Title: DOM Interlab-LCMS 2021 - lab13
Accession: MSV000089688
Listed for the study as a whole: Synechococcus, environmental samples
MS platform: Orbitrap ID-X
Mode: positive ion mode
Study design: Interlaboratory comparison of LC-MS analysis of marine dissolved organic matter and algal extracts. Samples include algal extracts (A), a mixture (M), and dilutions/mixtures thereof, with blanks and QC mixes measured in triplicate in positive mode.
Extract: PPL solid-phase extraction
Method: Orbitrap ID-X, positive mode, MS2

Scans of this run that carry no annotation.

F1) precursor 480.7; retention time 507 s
DOMINANT (>50%): 431.6, 445.6, 445.7, 463.7
MAJOR (15-50%): 385.5, 399.6, 403.6, 413.6, 417.6, 431.6, 463.6, 463.7, 480.7, 480.7

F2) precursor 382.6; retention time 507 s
DOMINANT (>50%): 287.4, 305.4, 333.5, 347.5, 365.5
MAJOR (15-50%): 231.3, 245.4, 259.4, 273.4, 291.4, 319.5, 347.5, 365.6, 382.6

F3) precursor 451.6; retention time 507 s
DOMINANT (>50%): 417.6, 417.6, 435.6, 435.6, 451.6, 451.6
MAJOR (15-50%): 357.5, 357.5, 373.5, 389.5, 401.6, 403.5, 433.6, 434.6

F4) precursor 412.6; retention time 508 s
DOMINANT (>50%): 317.5, 335.5, 345.5, 363.5, 377.5, 395.6
MAJOR (15-50%): 257.4, 275.4, 299.4, 303.4, 331.5, 349.5, 377.6, 412.6

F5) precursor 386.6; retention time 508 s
DOMINANT (>50%): 277.4, 291.4, 309.4, 319.4, 337.5, 351.5, 369.5
MAJOR (15-50%): 203.3, 231.3, 259.4, 263.4, 319.5, 323.5, 351.5

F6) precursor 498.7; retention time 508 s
DOMINANT (>50%): 403.6, 431.6, 449.6, 463.7, 481.7
MAJOR (15-50%): 371.5, 385.5, 389.5, 417.6, 445.6, 449.6, 463.6, 463.7, 481.6

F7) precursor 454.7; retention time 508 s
DOMINANT (>50%): 405.6, 419.6, 422.7, 437.6
MAJOR (15-50%): 327.4, 345.5, 359.5, 373.5, 377.5, 387.5, 391.6, 419.6, 437.7, 454.7

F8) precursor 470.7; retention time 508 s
DOMINANT (>50%): 215.3, 375.5, 403.5, 403.6, 421.6, 435.6, 435.6, 453.6, 453.7
MAJOR (15-50%): 343.5, 389.5, 393.5, 417.6, 421.6

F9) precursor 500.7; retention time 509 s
DOMINANT (>50%): 375.5, 389.5, 393.5, 403.5, 407.6, 421.6, 435.6, 435.6, 453.6, 453.6, 467.7, 467.7
MAJOR (15-50%): 417.6, 436.6

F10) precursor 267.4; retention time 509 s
DOMINANT (>50%): 169.3, 235.4
MAJOR (15-50%): 109.2, 111.2, 119.2, 147.2, 175.2, 189.3, 207.3, 207.3, 217.3, 249.4, 267.4, 267.4

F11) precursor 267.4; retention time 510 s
DOMINANT (>50%): 111.2, 169.3, 189.3, 207.3, 235.4, 249.4, 267.4
MAJOR (15-50%): 119.2, 147.2, 189.3, 193.3, 207.3, 217.3, 235.3

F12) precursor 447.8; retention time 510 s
DOMINANT (>50%): 447.8
MAJOR (15-50%): 216.4, 429.7, 447.6
MINOR (4-15%): 170.3, 184.3, 210.4, 381.5, 430.6, 430.7, 431.6, 431.6, 447.6, 447.7

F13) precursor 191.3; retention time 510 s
DOMINANT (>50%): 163.3, 191.3
MAJOR (15-50%): 79.1, 91.1, 93.2, 106.1, 107.2, 121.2, 131.2, 145.2, 149.2, 173.3, 173.5, 191.3

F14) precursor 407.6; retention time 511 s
DOMINANT (>50%): 373.5, 391.6, 407.6
MAJOR (15-50%): 227.3, 269.4, 287.4, 313.5, 315.4, 329.5, 345.5, 375.5, 389.5, 407.5, 407.6

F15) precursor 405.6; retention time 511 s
DOMINANT (>50%): 405.6, 405.6
MAJOR (15-50%): 267.4, 311.4, 313.5, 327.4, 327.5, 355.5, 373.5, 387.6, 388.6, 389.5, 389.6, 405.7

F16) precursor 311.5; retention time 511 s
DOMINANT (>50%): 219.3, 233.3, 279.4, 311.5
MAJOR (15-50%): 161.3, 173.3, 191.3, 205.3, 217.3, 237.3, 251.4, 261.4, 263.4, 311.5

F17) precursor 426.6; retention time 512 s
DOMINANT (>50%): 331.5, 359.5, 377.5, 391.6, 409.6, 409.6
MAJOR (15-50%): 285.4, 313.5, 317.5, 345.5, 349.5, 363.5, 377.5, 391.5

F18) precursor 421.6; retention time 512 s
DOMINANT (>50%): 343.5, 405.6, 405.6, 421.6, 421.6
MAJOR (15-50%): 283.4, 311.4, 327.5, 329.5, 371.5, 387.5, 387.6, 389.5, 403.6

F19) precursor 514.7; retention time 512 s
DOMINANT (>50%): 215.3
MAJOR (15-50%): 387.5, 405.6, 419.6, 433.6, 447.6, 447.6, 461.6, 461.7, 465.6, 479.7, 479.7, 480.7, 497.7

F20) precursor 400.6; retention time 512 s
DOMINANT (>50%): 305.4, 333.5, 351.5, 365.5, 383.5
MAJOR (15-50%): 245.4, 259.4, 273.4, 287.4, 291.4, 319.4, 319.5, 323.5, 337.5

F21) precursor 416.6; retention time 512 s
DOMINANT (>50%): 289.4, 307.4, 321.5, 339.5, 349.5, 367.5, 381.5, 399.6
MAJOR (15-50%): 261.4, 325.5, 335.4, 349.5, 353.5, 381.6

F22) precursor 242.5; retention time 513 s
DOMINANT (>50%): 242.5
MAJOR (15-50%): 142.3
MINOR (4-15%): 184.4, 186.4
TRACE (<4%): 57.1, 100.2, 130.3

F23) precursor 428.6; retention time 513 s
DOMINANT (>50%): 303.4, 335.5, 363.5, 381.5, 395.6, 413.6
MAJOR (15-50%): 275.4, 293.4, 317.5, 321.5, 331.4, 335.4, 353.5, 381.5

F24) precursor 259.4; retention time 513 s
DOMINANT (>50%): 121.2, 245.4
MAJOR (15-50%): 93.2, 135.3, 139.2, 145.2, 163.3, 181.3, 227.4
MINOR (4-15%): 79.1, 81.2, 107.2, 185.3, 191.3

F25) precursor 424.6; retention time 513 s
DOMINANT (>50%): 424.7
MAJOR (15-50%): 329.5, 347.5, 357.5, 375.5, 389.5, 407.6, 407.6, 424.6
MINOR (4-15%): 287.4, 301.4, 315.4, 361.5, 389.6

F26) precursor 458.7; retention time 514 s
DOMINANT (>50%): 333.5, 347.5, 361.5, 365.5, 393.5, 407.6, 411.6, 425.6
MAJOR (15-50%): 273.4, 287.4, 305.4, 351.5, 375.5, 379.5

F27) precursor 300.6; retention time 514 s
DOMINANT (>50%): 114.2, 186.3
MAJOR (15-50%): 154.3
MINOR (4-15%): 100.2, 109.2, 300.6, 300.6
TRACE (<4%): 137.2, 187.3

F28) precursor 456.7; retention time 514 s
DOMINANT (>50%): 131.2, 389.5, 407.5, 407.6, 421.6, 439.6
MAJOR (15-50%): 329.5, 343.5, 347.5, 361.5, 379.6, 403.6, 421.6, 439.6

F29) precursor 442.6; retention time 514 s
DOMINANT (>50%): 349.5, 377.5, 395.5, 395.6, 409.6, 409.6
MAJOR (15-50%): 317.5, 331.5, 335.5, 349.5, 367.5, 377.5, 391.6, 427.6

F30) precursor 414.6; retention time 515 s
DOMINANT (>50%): 319.5, 347.5, 365.5, 365.5, 379.6, 397.5, 397.6
MAJOR (15-50%): 287.4, 301.4, 319.4, 337.5, 337.5, 361.5, 379.5

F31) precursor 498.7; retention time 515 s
DOMINANT (>50%): 403.6, 431.6, 449.6, 463.7, 481.7
MAJOR (15-50%): 343.5, 371.5, 385.5, 413.6, 445.6, 449.6, 463.6, 463.7, 481.6

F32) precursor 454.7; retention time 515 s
DOMINANT (>50%): 359.5, 387.5, 405.6, 419.6, 419.6, 437.6
MAJOR (15-50%): 327.4, 341.5, 345.5, 377.5, 387.6, 391.6, 437.6, 454.7

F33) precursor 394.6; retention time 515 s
DOMINANT (>50%): 359.5, 377.5
MAJOR (15-50%): 137.2, 317.5, 331.5, 333.5, 345.5, 347.5, 360.5, 377.6, 378.5, 394.6
MINOR (4-15%): 205.3, 329.5

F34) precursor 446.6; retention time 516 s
DOMINANT (>50%): 319.4, 337.5, 351.5, 379.5, 397.5, 411.6
MAJOR (15-50%): 259.4, 291.4, 333.5, 347.5, 365.5, 369.5, 446.6, 446.7

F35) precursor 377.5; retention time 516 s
DOMINANT (>50%): 137.2, 359.5
MAJOR (15-50%): 81.2, 107.2, 109.2, 155.2, 203.3, 205.3, 267.4, 329.5, 331.5, 347.5, 360.5, 377.5

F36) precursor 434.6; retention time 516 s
DOMINANT (>50%): 195.3, 434.6, 434.7
MAJOR (15-50%): 159.2, 187.3, 223.3, 416.6, 417.6, 417.6, 434.6, 434.6
MINOR (4-15%): 121.2, 167.2, 167.2

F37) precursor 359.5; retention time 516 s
DOMINANT (>50%): 81.2, 137.2, 359.5
MAJOR (15-50%): 107.2, 109.2, 155.2, 175.2, 203.3, 205.3, 267.4, 283.4, 311.4, 341.5, 359.5

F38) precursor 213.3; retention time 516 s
DOMINANT (>50%): 125.2, 153.2
MAJOR (15-50%): 55.1, 107.2, 135.2, 181.3
MINOR (4-15%): 79.1, 81.2, 91.1, 93.2, 111.2, 117.2, 163.2, 199.3

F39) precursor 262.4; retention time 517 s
DOMINANT (>50%): 153.2, 181.3
MAJOR (15-50%): 107.2, 125.2, 135.2, 199.3, 213.3
MINOR (4-15%): 93.2, 167.3, 185.3
TRACE (<4%): 55.1, 91.1, 117.2

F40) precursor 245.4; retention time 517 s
DOMINANT (>50%): 153.2
MAJOR (15-50%): 107.2, 125.2, 135.2, 181.3
MINOR (4-15%): 55.1, 79.1, 91.1, 93.2, 117.2, 167.3, 199.3, 213.3, 227.4

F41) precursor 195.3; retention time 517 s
DOMINANT (>50%): 155.3
MAJOR (15-50%): 67.1, 71.1, 81.2, 95.2, 109.2, 119.2, 123.2, 133.2, 137.2, 151.3, 165.3, 169.3, 179.3

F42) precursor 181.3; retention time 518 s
DOMINANT (>50%): 55.1, 125.2, 153.2, 181.3
MAJOR (15-50%): 55.1, 79.1, 81.2, 91.1, 93.2, 107.2, 111.2, 117.2, 121.2, 135.2

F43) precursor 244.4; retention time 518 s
DOMINANT (>50%): 226.4
MAJOR (15-50%): 81.2, 107.2, 125.2, 153.2, 163.3, 180.4, 208.4
MINOR (4-15%): 55.1, 83.2, 93.2, 95.2, 121.2, 181.3

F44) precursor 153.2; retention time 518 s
DOMINANT (>50%): 55.1, 125.2
MAJOR (15-50%): 55.1, 81.2, 93.2, 153.2
MINOR (4-15%): 67.1, 69.1, 79.1, 85.1, 91.1, 97.2, 107.2, 135.2

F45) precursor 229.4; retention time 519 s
DOMINANT (>50%): 133.2, 151.3, 179.3
MAJOR (15-50%): 67.1, 81.2, 91.1, 109.2, 109.2, 119.2, 137.2, 161.3, 169.3, 197.3, 229.3

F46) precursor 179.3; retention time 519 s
DOMINANT (>50%): 91.1, 133.2, 161.3, 179.3
MAJOR (15-50%): 67.1, 79.1, 81.2, 105.2, 119.2, 123.2, 137.2, 143.2, 151.3, 179.3

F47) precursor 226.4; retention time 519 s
DOMINANT (>50%): 180.4, 226.4
MAJOR (15-50%): 55.1, 57.1, 69.1, 81.2, 83.2, 93.2, 95.2, 97.2, 107.2, 121.2, 163.3
MINOR (4-15%): 181.3

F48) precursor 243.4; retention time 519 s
DOMINANT (>50%): 207.3
MAJOR (15-50%): 119.2, 133.2, 161.3, 179.3, 179.3, 225.4
MINOR (4-15%): 81.2, 95.2, 105.2, 123.2, 161.3, 189.3, 243.4

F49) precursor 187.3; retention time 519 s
DOMINANT (>50%): 88.1
MAJOR (15-50%): 55.1, 83.2, 187.3
TRACE (<4%): 85.1, 105.2, 142.2

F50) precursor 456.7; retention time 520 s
DOMINANT (>50%): 363.5, 391.5, 409.6, 423.6, 423.6, 441.6
MAJOR (15-50%): 303.4, 331.4, 349.5, 377.5, 381.5, 391.6, 395.6, 409.6

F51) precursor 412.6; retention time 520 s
DOMINANT (>50%): 317.5, 335.5, 345.5, 363.5, 377.5, 395.6
MAJOR (15-50%): 257.4, 275.4, 285.4, 303.4, 321.5, 349.5, 377.6, 412.6

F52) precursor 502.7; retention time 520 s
DOMINANT (>50%): 375.5, 407.6, 421.6, 435.6, 453.6, 467.7, 467.7
MAJOR (15-50%): 173.5, 357.5, 393.5, 403.5, 417.6, 435.6, 454.6

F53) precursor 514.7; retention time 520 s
DOMINANT (>50%): 145.2, 173.3, 173.5, 191.3, 407.6, 421.6, 421.6, 449.6, 449.6, 463.7, 467.6, 467.7, 481.6, 481.7

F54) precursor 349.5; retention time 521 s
DOMINANT (>50%): 173.5, 349.5
MAJOR (15-50%): 211.3, 215.3, 229.3, 229.3, 243.4, 257.4, 271.4, 289.4, 299.4, 317.5, 331.5, 333.5

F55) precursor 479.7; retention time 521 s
DOMINANT (>50%): 445.6, 463.7, 479.7
MAJOR (15-50%): 173.5, 385.5, 413.6, 417.6, 431.6, 445.6, 445.7, 462.7, 463.6, 479.6, 479.7

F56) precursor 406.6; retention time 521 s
DOMINANT (>50%): 329.5, 371.5, 374.5, 375.5, 389.5, 389.6, 406.6
MAJOR (15-50%): 269.4, 311.4, 347.5, 357.5, 371.6, 406.6, 406.7

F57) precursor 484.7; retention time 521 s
DOMINANT (>50%): 375.5, 389.5, 417.6, 435.6, 449.6, 449.7, 467.7
MAJOR (15-50%): 329.5, 371.5, 407.6, 417.6, 431.6, 431.6, 467.7

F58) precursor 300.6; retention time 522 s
DOMINANT (>50%): 172.3
MAJOR (15-50%): 140.2
MINOR (4-15%): 95.2, 97.2, 300.6
TRACE (<4%): 173.3, 219.3

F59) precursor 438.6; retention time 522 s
DOMINANT (>50%): 389.5, 403.6, 421.6
MAJOR (15-50%): 325.5, 329.5, 343.5, 361.5, 371.5, 375.6, 385.5, 403.6, 421.6, 438.6, 438.6

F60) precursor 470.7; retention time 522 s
DOMINANT (>50%): 317.5, 375.5, 403.5, 403.6, 417.6, 421.6, 421.6, 435.6, 435.6, 453.6, 453.7, 470.7
MAJOR (15-50%): 375.6, 393.5

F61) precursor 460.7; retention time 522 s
DOMINANT (>50%): 333.5, 365.5, 393.5, 411.6, 425.6
MAJOR (15-50%): 173.5, 287.4, 291.4, 301.4, 305.4, 319.4, 347.5, 351.5, 379.5

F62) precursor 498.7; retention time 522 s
DOMINANT (>50%): 405.6, 405.6, 433.6, 433.6, 451.6, 451.6, 465.6, 465.7
MAJOR (15-50%): 419.6, 423.6, 437.6, 447.6, 483.7, 483.7

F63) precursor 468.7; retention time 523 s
DOMINANT (>50%): 373.5, 401.6, 419.6, 433.6, 433.7, 451.6
MAJOR (15-50%): 341.5, 355.5, 359.5, 391.6, 419.5, 433.6, 451.6, 468.7

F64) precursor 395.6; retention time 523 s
DOMINANT (>50%): 317.5, 347.5, 361.5, 379.6, 395.6
MAJOR (15-50%): 215.3, 257.4, 285.4, 303.4, 319.5, 333.5, 363.5, 379.5, 395.5

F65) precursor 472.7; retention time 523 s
DOMINANT (>50%): 347.5, 375.5, 379.6, 407.6, 425.6, 425.6, 439.6
MAJOR (15-50%): 301.4, 329.5, 361.5, 389.5, 393.5, 407.5, 421.6

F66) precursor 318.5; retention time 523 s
DOMINANT (>50%): 219.3
MAJOR (15-50%): 137.2, 191.3, 237.3, 251.4, 318.6
MINOR (4-15%): 115.2, 119.2, 137.2, 169.3, 173.3, 201.3, 209.3, 220.3

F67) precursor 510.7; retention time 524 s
DOMINANT (>50%): 461.6, 475.7, 475.7, 493.7
MAJOR (15-50%): 173.5, 383.5, 397.6, 415.6, 443.6, 447.6, 457.7, 476.7, 493.7, 494.7

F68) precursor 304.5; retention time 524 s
DOMINANT (>50%): 195.3, 237.3, 269.4
MAJOR (15-50%): 167.3, 177.3, 191.3, 209.3, 255.4
MINOR (4-15%): 107.2, 119.2, 149.2, 205.3, 223.3, 304.5

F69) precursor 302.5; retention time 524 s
DOMINANT (>50%): 189.3, 207.3, 235.4, 253.4
MAJOR (15-50%): 67.1, 123.2, 147.3, 151.2, 171.3, 217.3, 285.5
MINOR (4-15%): 175.3, 267.4, 271.4

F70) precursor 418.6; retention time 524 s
DOMINANT (>50%): 351.5, 358.5, 386.5, 418.6
MAJOR (15-50%): 201.3, 291.4, 309.4, 319.4, 323.5, 326.5, 337.5, 369.5, 418.6, 418.6

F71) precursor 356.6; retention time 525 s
DOMINANT (>50%): 279.4, 293.5, 307.4, 321.5, 339.5, 339.5, 356.6
MAJOR (15-50%): 191.3, 205.3, 219.3, 247.3, 261.4, 265.4, 307.5

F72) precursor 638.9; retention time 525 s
DOMINANT (>50%): 328.6
MAJOR (15-50%): 158.3, 329.6, 603.8
MINOR (4-15%): 95.1, 176.3, 557.8, 571.8, 585.8, 585.9, 590.8, 603.9, 621.9, 638.9

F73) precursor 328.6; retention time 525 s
DOMINANT (>50%): 158.3, 328.6
MAJOR (15-50%): 140.2, 141.2, 176.3
MINOR (4-15%): 81.2, 95.2, 98.2, 98.2, 99.2, 112.2, 123.2, 311.5
TRACE (<4%): 159.3

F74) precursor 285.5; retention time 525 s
DOMINANT (>50%): 189.3, 207.3, 217.3, 235.4
MAJOR (15-50%): 67.1, 105.2, 123.2, 147.3, 151.2, 171.3, 175.3, 193.3, 235.3, 253.4

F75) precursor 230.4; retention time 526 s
DOMINANT (>50%): 198.3
MAJOR (15-50%): 69.1, 135.3, 152.3, 153.3, 180.3
MINOR (4-15%): 67.1, 81.2, 93.2, 95.2, 97.2, 107.2, 163.3, 170.3

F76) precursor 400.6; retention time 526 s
DOMINANT (>50%): 275.4, 275.4, 293.4, 307.4, 307.5, 325.4, 335.4, 335.5, 353.5, 353.5, 367.5, 385.5
MAJOR (15-50%): 219.3, 247.3

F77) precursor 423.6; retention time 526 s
DOMINANT (>50%): 375.5, 389.5, 407.6, 423.6, 423.6
MAJOR (15-50%): 301.4, 329.5, 345.5, 347.5, 357.5, 361.5, 373.5, 389.6, 407.6

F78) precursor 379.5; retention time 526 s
DOMINANT (>50%): 331.5, 363.5, 379.5
MAJOR (15-50%): 259.4, 287.4, 301.4, 303.5, 319.5, 329.5, 345.5, 347.5, 361.5, 363.5, 379.5

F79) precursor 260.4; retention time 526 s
DOMINANT (>50%): 183.3, 211.3
MINOR (4-15%): 57.1, 107.2, 111.2, 147.3, 151.3, 165.3, 193.3
TRACE (<4%): 81.2, 95.2, 133.2, 175.3

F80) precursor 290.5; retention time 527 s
DOMINANT (>50%): 177.3, 209.4
MAJOR (15-50%): 81.2, 135.3, 159.3, 195.3, 205.3, 223.4, 255.4
MINOR (4-15%): 95.2, 111.2, 139.2, 149.3, 237.4

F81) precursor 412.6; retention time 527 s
DOMINANT (>50%): 317.5, 317.5, 335.5, 345.5, 363.5, 377.5, 377.6, 395.6
MAJOR (15-50%): 285.4, 303.4, 345.5, 349.5, 380.7, 395.6

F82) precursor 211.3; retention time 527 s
DOMINANT (>50%): 133.2, 151.3, 179.3, 183.3, 211.3
MAJOR (15-50%): 55.1, 57.1, 81.2, 93.2, 105.2, 107.2, 111.2, 147.3, 165.3

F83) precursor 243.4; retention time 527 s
DOMINANT (>50%): 183.3, 211.3
MAJOR (15-50%): 107.2, 111.2, 147.3, 165.3
MINOR (4-15%): 55.1, 57.1, 81.2, 93.2, 95.2, 105.2, 151.3, 175.2

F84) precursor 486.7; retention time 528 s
DOMINANT (>50%): 391.6, 419.6, 437.6, 437.6, 451.6
MAJOR (15-50%): 359.5, 373.5, 377.5, 401.6, 405.6, 433.6, 451.6, 451.7, 469.7

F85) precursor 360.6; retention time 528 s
DOMINANT (>50%): 140.2, 158.3, 172.3, 190.3, 342.6
MAJOR (15-50%): 95.2, 123.2, 155.3, 324.6, 343.6, 360.6
MINOR (4-15%): 81.2, 99.2, 112.2

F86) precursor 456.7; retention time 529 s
DOMINANT (>50%): 361.5, 389.5, 407.6, 421.6, 439.6
MAJOR (15-50%): 329.5, 343.5, 347.5, 375.5, 379.6, 403.6, 407.5, 421.6, 456.7

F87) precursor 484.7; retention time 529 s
DOMINANT (>50%): 357.5, 375.5, 389.5, 417.6, 417.6, 435.6, 449.6, 449.7, 467.7, 467.7
MAJOR (15-50%): 403.6, 407.6, 421.6, 435.6

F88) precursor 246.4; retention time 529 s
DOMINANT (>50%): 179.3
MAJOR (15-50%): 133.2, 151.3, 211.3, 229.4, 246.5
MINOR (4-15%): 105.2, 109.2, 119.2, 161.3, 183.3, 197.3, 215.3
TRACE (<4%): 123.2

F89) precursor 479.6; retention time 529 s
DOMINANT (>50%): 479.6, 479.7
MAJOR (15-50%): 89.1, 105.2, 119.2, 445.6, 463.7, 479.6
MINOR (4-15%): 93.2, 117.2, 133.2, 143.2, 211.4, 479.7

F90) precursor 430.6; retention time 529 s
DOMINANT (>50%): 335.5, 363.5, 381.5, 395.6, 413.6
MAJOR (15-50%): 117.2, 275.4, 303.4, 317.5, 321.5, 331.4, 349.5, 353.5, 381.5

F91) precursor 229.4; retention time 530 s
DOMINANT (>50%): 133.2, 151.3, 179.3
MAJOR (15-50%): 211.3
MINOR (4-15%): 81.2, 91.1, 105.2, 107.2, 109.2, 119.2, 123.2, 161.3, 183.3, 197.3
